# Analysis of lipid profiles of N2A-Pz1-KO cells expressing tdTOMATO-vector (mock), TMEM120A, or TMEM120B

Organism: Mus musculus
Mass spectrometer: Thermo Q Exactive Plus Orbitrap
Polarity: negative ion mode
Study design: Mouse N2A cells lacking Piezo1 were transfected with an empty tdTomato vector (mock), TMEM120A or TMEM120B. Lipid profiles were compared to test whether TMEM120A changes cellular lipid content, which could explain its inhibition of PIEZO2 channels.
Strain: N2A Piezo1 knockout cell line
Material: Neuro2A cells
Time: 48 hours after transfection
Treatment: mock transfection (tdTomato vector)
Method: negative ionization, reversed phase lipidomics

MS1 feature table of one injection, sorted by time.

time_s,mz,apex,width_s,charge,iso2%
797,632.3929,5.0e4,7,-,-
797,354.3456,4.8e4,3,-,-
797,791.2675,4.7e4,7,-,-
798,515.3889,2.2e5,23,1,-
798,954.5700,1.8e5,13,1,-
798,575.4102,1.3e5,16,-,-
798,769.5185,8.1e4,13,-,-
798,763.4615,7.0e4,10,-,-
798,740.5467,6.0e4,8,1,-
798,678.4726,5.5e4,9,-,-
798,1102.2164,4.8e4,5,-,-
798,1114.7225,1.4e5,6,1,-
798,313.0782,5.4e4,10,-,-
798,934.2986,5.3e4,7,-,-
798,315.2538,5.1e4,11,-,-
798,467.3028,4.2e4,9,-,-
799,971.5877,2.9e5,12,1,-
799,351.3265,1.6e5,12,-,-
799,233.0451,6.5e4,23,-,-
799,932.6228,6.3e4,9,-,-
799,793.2879,5.7e4,11,-,-
799,789.8532,5.2e4,10,-,-
799,893.5355,4.4e4,2,-,-
799,939.5980,5.9e4,9,-,-
799,496.9723,4.8e4,18,-,-
800,853.5824,2.9e5,19,-,-
800,769.2350,1.0e5,9,-,-
800,814.6791,6.8e4,9,1,-
800,986.7827,5.9e4,11,-,-
800,659.5014,2.5e5,16,-,-
800,786.5116,6.1e4,12,-,-
800,227.1652,4.2e4,6,-,-
801,1127.7301,1.6e5,8,2,-
801,776.6025,1.3e5,10,1,-
801,749.5555,1.1e5,11,-,-
801,780.5687,1.1e5,12,-,-
801,1141.2393,9.0e4,10,-,-
801,960.5973,4.7e4,4,-,-
801,749.5161,4.2e4,10,-,-
801,932.2831,4.1e4,2,-,-
802,852.6003,2.4e5,17,-,-
802,694.4677,8.5e4,10,-,-
802,742.5251,7.6e4,6,1,-
802,875.5415,6.4e4,9,-,-
802,712.4930,2.0e5,18,-,-
802,650.4398,1.2e5,12,1,-
802,580.4943,4.3e4,5,-,-
803,775.5985,2.6e5,13,-,-
803,675.4986,2.4e5,12,1,-
803,922.5808,1.7e5,9,-,-
803,874.5923,1.4e5,15,-,-
803,1135.7215,1.2e5,11,-,-
803,656.5252,7.1e4,9,-,-
803,1129.2345,6.5e4,8,-,-
803,854.3019,5.6e4,8,-,-
803,878.5938,3.4e5,14,-,-
803,596.5163,1.3e5,12,-,-
803,736.5590,9.6e4,6,-,-
803,934.5804,8.3e4,11,-,-
803,1141.7408,7.9e4,9,-,-
803,284.2593,7.8e4,11,-,-
803,483.3476,7.1e4,6,-,-
803,973.5951,6.4e4,11,-,-
803,211.1339,6.1e4,26,-,-
804,877.5839,2.1e5,15,-,-
804,853.6036,1.3e5,19,-,-
804,980.5854,1.2e5,6,-,-
804,660.5050,1.0e5,19,-,-
804,880.5982,6.5e4,13,-,-
804,288.9976,5.8e4,13,-,-
804,820.6078,5.3e4,7,1,-
804,657.5289,4.9e4,4,-,-
804,839.6243,4.8e4,6,-,-
804,862.3374,3.0e5,13,-,-
804,923.5841,9.0e4,13,-,-
804,477.3582,8.8e4,10,-,-
804,293.1756,8.0e4,40,-,-
804,242.2206,4.6e4,11,-,-
804,776.2638,4.1e4,6,-,-
805,832.5697,2.2e5,11,1,-
805,204.0358,1.1e5,20,-,-
805,289.0316,4.3e4,11,-,-
805,761.5555,4.3e4,5,-,-
806,776.5743,1.3e5,3,-,-
806,770.4977,1.1e5,13,1,-
806,981.5887,6.4e4,6,-,-
806,545.3840,1.3e5,14,-,-
806,755.9569,1.0e5,8,-,-
806,838.6201,1.0e5,8,-,-
806,774.5378,9.5e4,5,-,-
806,397.3684,6.3e4,8,-,-
806,878.6422,5.3e4,4,-,-
806,290.9686,5.1e4,3,-,-
806,651.9484,5.1e4,15,-,-
806,895.6324,4.3e4,3,-,-
807,852.2725,2.9e5,12,-,-
807,819.5520,2.8e5,12,-,-
807,876.6360,2.8e5,11,-,-
807,726.5186,2.2e5,10,-,-
807,879.5977,1.8e5,16,-,-
807,572.4625,1.7e5,5,1,-
807,844.5140,1.1e5,10,1,-
807,794.5407,1.0e5,5,-,-
807,753.5771,1.0e5,11,-,-
807,1136.7255,9.0e4,15,-,-
807,567.8576,6.2e4,4,-,-
807,453.3946,5.8e4,6,-,-
807,822.6237,5.0e4,5,-,-
807,218.0310,2.4e5,8,-,-
807,504.3902,1.3e5,6,-,-
807,855.2471,1.3e5,7,-,-
807,873.6384,1.2e5,10,1,-
807,623.4811,1.2e5,5,1,-
807,630.3822,8.6e4,6,-,-
807,900.6074,7.8e4,8,-,-
807,485.3632,5.2e4,4,-,-
808,792.5345,3.1e5,12,-,-
808,558.4657,2.5e5,9,1,-
808,903.5989,2.5e5,9,-,-
808,829.5970,1.8e5,8,-,-
808,741.5169,1.6e5,4,-,-
808,490.8914,1.5e5,21,-,-
808,823.5702,1.3e5,8,-,-
808,894.6293,1.3e5,7,-,-
808,865.3122,8.8e4,8,-,-
808,618.3778,8.6e4,9,-,-
808,888.3526,6.9e4,8,-,-
808,608.3926,5.9e4,8,-,-
808,588.4759,5.2e4,5,-,-
808,653.3733,4.7e4,17,-,-
808,509.3375,2.7e5,9,-,-
808,846.3426,1.5e5,10,-,-
808,580.3637,1.4e5,9,-,-
808,511.3347,1.2e5,6,-,-
808,340.2030,1.2e5,9,-,-
808,563.3708,1.0e5,8,-,-
808,756.4586,9.7e4,6,2,-
808,896.6165,8.8e4,12,-,-
808,794.5295,7.3e4,6,-,-
808,532.3858,6.9e4,5,-,-
808,783.5180,6.8e4,8,-,-
808,561.3772,6.5e4,5,-,-
808,261.0415,6.4e4,6,-,-
809,828.5770,3.0e5,11,1,-
809,735.5550,2.5e5,11,-,-
809,768.2311,2.4e5,15,-,-
809,586.3747,2.1e5,6,-,-
809,527.4311,1.9e5,11,1,-
809,877.6395,1.4e5,13,-,-
809,217.0347,1.4e5,7,-,-
809,853.2759,1.3e5,8,1,-
809,863.3370,1.3e5,18,-,-
809,587.3709,1.2e5,9,-,-
809,239.0596,1.1e5,14,-,-
809,781.5798,1.1e5,7,1,-
809,750.5112,1.0e5,11,-,-
809,285.0356,5.9e4,7,-,-
809,745.5201,5.6e4,7,-,-
809,201.1132,4.1e4,8,-,-
810,621.5827,2.6e5,9,1,-
810,820.5121,2.5e5,9,-,-
810,337.2358,2.4e5,17,-,-
810,488.8945,1.9e5,18,-,-
810,904.6045,1.6e5,10,-,-
810,759.5020,1.6e5,13,-,-
810,305.0229,1.4e5,6,-,-
810,948.5987,1.4e5,11,1,-
810,869.6031,1.4e5,5,-,-
810,477.3713,1.3e5,7,-,-
810,567.3558,1.3e5,6,-,-
810,492.3496,1.0e5,5,-,-
810,1161.7368,1.0e5,12,1,-
810,612.5209,9.7e4,8,-,-
810,900.6354,8.8e4,9,-,-
810,389.2695,8.7e4,15,-,-
810,878.6154,8.2e4,12,-,-
810,435.3146,7.9e4,8,-,-
810,397.3685,7.9e4,10,-,-
810,241.1444,7.1e4,11,-,-
810,798.6090,6.8e4,10,-,-
810,263.0343,6.2e4,7,-,-
810,817.2973,5.7e4,5,-,-
810,546.3874,5.5e4,10,-,-
810,421.4048,5.1e4,7,-,-
810,464.3346,2.6e5,5,-,-
810,219.0274,2.6e5,8,-,-
810,488.3790,2.5e5,8,1,-
810,430.8706,2.0e5,18,-,-
810,796.5127,2.0e5,10,1,-
810,508.3414,1.7e5,6,-,-
810,426.8765,1.5e5,25,-,-
810,886.5815,1.5e5,10,-,-
810,439.3790,1.5e5,15,1,-
810,787.5776,1.4e5,9,-,-
810,721.2901,1.3e5,7,-,-
810,510.3405,1.2e5,8,-,-
810,519.3638,1.1e5,4,-,-
810,585.3787,1.0e5,5,-,-
810,562.3744,9.6e4,7,-,-
810,899.6045,9.2e4,8,-,-
